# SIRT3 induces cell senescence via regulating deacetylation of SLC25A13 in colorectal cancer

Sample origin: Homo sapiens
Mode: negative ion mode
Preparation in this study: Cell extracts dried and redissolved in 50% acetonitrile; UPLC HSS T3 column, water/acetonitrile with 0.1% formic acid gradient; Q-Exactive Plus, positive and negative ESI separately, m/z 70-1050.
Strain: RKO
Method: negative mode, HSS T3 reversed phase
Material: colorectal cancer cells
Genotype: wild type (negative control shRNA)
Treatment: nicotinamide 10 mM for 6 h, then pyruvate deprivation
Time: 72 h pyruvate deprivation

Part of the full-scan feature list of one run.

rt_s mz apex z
682 854.5850 2.2e5 -
682 712.4892 2.2e5 -
682 736.5126 2.2e5 -
682 752.5315 2.1e5 -
682 93.0326 1.8e5 -
682 583.2855 1.7e5 -
682 718.5259 1.6e5 -
683 762.5621 1.2e6 -
683 790.5929 1.0e6 1
683 494.2507 7.5e5 1
683 820.5661 4.3e5 1
683 452.3131 3.8e5 -
683 872.5609 3.7e5 -
683 83.0639 3.1e5 -
683 793.5342 2.4e5 -
683 393.1702 1.8e5 -
683 727.5449 1.8e5 -
683 823.5287 1.8e5 -
683 546.2798 1.6e5 -
684 801.5448 1.2e6 -
684 465.3163 6.9e5 -
684 415.3160 6.2e5 -
684 586.3429 5.2e5 -
684 560.2970 4.4e5 -
684 283.1361 4.0e5 -
684 760.5467 3.7e5 -
684 236.1040 3.3e5 -
684 829.6399 3.1e5 -
684 335.2215 2.2e5 -
684 112.0385 2.0e5 -
684 795.5484 1.9e5 -
684 187.0604 1.9e5 -
685 451.3005 7.8e5 -
685 225.1481 3.3e5 -
685 269.1382 3.2e5 -
685 511.3025 2.8e5 -
685 221.1533 2.0e5 -
685 201.1481 1.8e5 -
685 127.0381 1.6e5 -
686 287.2216 5.5e5 -
686 305.2473 3.3e5 -
686 328.2302 2.7e5 -
686 731.4175 2.3e5 -
687 789.5441 6.3e5 -
687 764.5772 5.1e5 -
687 807.5828 4.6e5 -
687 780.5630 3.9e5 -
687 789.5812 3.7e5 -
687 510.2903 3.6e5 -
687 815.5519 3.1e5 -
687 818.5877 2.6e5 -
687 851.5596 2.3e5 -
687 395.2416 2.0e5 -
687 102.9549 1.8e5 -
687 525.2798 1.8e5 -
687 86.3954 1.6e5 -
688 597.3021 1.2e6 -
688 749.5683 1.1e6 -
688 751.5278 6.9e5 -
688 852.5722 5.8e5 -
688 790.5551 5.7e5 -
688 89.3986 4.9e5 -
688 621.3020 4.4e5 1
688 554.2869 3.8e5 -
688 351.2162 3.5e5 -
688 377.2713 3.5e5 -
688 394.2344 3.0e5 -
688 667.1876 2.9e5 -
688 733.5471 2.9e5 -
688 89.3970 2.5e5 -
688 723.4976 2.4e5 -
688 436.2448 2.4e5 -
688 838.5926 2.2e5 -
688 816.5713 2.0e5 -
688 367.2112 1.9e5 -
688 83.0625 1.9e5 -
688 153.0287 1.9e5 -
688 595.2867 1.7e5 -
688 724.5249 1.6e5 -
689 762.5256 1.0e6 -
689 619.2863 6.7e5 -
689 763.5651 6.5e5 -
689 466.3285 4.7e5 -
689 211.1324 2.5e5 -
689 736.5471 2.4e5 -
689 327.2163 1.7e5 -
689 765.5240 1.6e5 -
690 492.3076 1.7e6 -
690 746.4961 2.9e5 -
690 251.1276 2.8e5 -
690 144.0548 1.6e5 -
690 453.1777 1.6e5 -
691 686.4737 2.7e5 -
692 524.2972 1.4e6 1
692 207.1375 6.0e5 -
692 343.2111 3.6e5 -
692 213.1481 3.1e5 -
692 494.2871 2.3e5 -
692 180.9713 2.3e5 -
692 572.2908 2.2e5 -
692 720.4798 2.1e5 -
693 828.5723 1.3e6 -
693 493.3111 4.7e5 -
693 598.3427 3.0e5 -
694 806.5793 1.8e6 -
694 799.5289 3.9e5 -
694 309.1697 2.6e5 -
694 91.0282 2.2e5 -
695 775.5291 2.2e6 -
695 594.3751 2.1e6 1
695 746.5503 1.3e6 -
695 788.5405 1.3e6 -
695 630.3691 8.7e5 -
695 492.2324 7.8e5 -
695 287.2215 6.4e5 -
695 850.5559 4.6e5 -
695 524.1698 4.5e5 -
695 86.2839 3.9e5 -
695 598.3058 3.8e5 -
695 687.5395 2.9e5 -
695 89.1746 2.8e5 -
695 530.3229 2.4e5 -
695 191.1061 2.3e5 -
695 86.2824 2.2e5 -
695 86.0598 1.7e5 -
695 86.3952 1.7e5 -
696 117.9267 1.8e6 -
696 749.5132 1.3e6 -
696 826.5570 1.2e6 -
696 448.2450 8.2e5 1
696 360.2741 4.6e5 -
696 520.1805 4.2e5 -
696 761.5475 2.1e5 -
696 848.4713 1.7e5 -
697 601.3439 4.1e5 -
697 499.3111 3.1e5 -
697 534.3541 2.5e5 -
698 437.2384 1.2e6 1
698 492.1789 6.1e5 -
698 527.3077 4.2e5 -
698 528.3081 3.5e5 -
698 556.3225 3.4e5 -
698 825.5444 2.7e5 -
698 227.2000 2.7e5 -
698 494.3235 2.4e5 -
698 718.5272 1.9e5 -
698 84.0265 1.7e5 -
698 502.2688 1.9e6 1
698 584.2270 1.9e6 1
698 84.9493 1.7e6 -
698 459.2596 1.4e6 1
698 887.5486 1.1e6 -
698 527.3525 1.1e6 -
698 269.1301 1.1e6 -
698 529.2880 1.0e6 -
698 410.2197 9.0e5 -
698 458.2755 7.4e5 -
698 827.5606 7.0e5 -
698 458.2043 6.9e5 -
698 848.5366 6.1e5 1
698 464.2750 4.2e5 -
698 550.2528 3.3e5 -
698 853.5755 3.1e5 -
698 390.2381 2.9e5 -
698 689.4926 2.8e5 -
698 128.0752 2.8e5 -
698 513.2594 2.6e5 -
698 493.2815 2.5e5 -
698 812.5774 2.5e5 -
698 299.2578 2.4e5 -
698 460.2017 2.1e5 -
698 92.2893 2.0e5 -
698 685.5242 1.9e5 -
698 96.0548 1.7e5 -
699 136.8897 1.4e6 -
699 917.5598 9.4e5 -
699 328.2115 6.8e5 -
699 96.8355 6.7e5 -
699 518.2475 5.9e5 -
699 409.3418 5.2e5 -
699 135.8929 4.9e5 -
699 271.1903 3.4e5 -
699 405.1724 3.3e5 -
699 550.3246 3.0e5 -
699 746.5091 2.5e5 -
699 620.2894 2.5e5 -
699 132.8983 2.4e5 -
699 612.2215 2.4e5 -
699 533.2867 2.2e5 -
699 89.5101 2.1e5 -
699 698.5100 2.0e5 -
699 113.9871 1.7e5 -
700 467.2840 6.9e5 -
700 763.5288 4.7e5 -
700 596.3554 4.0e5 -
700 367.1566 3.8e5 -
700 582.3027 3.6e5 -
700 459.2006 3.5e5 -
700 775.5912 3.2e5 -
700 818.5506 2.3e5 -
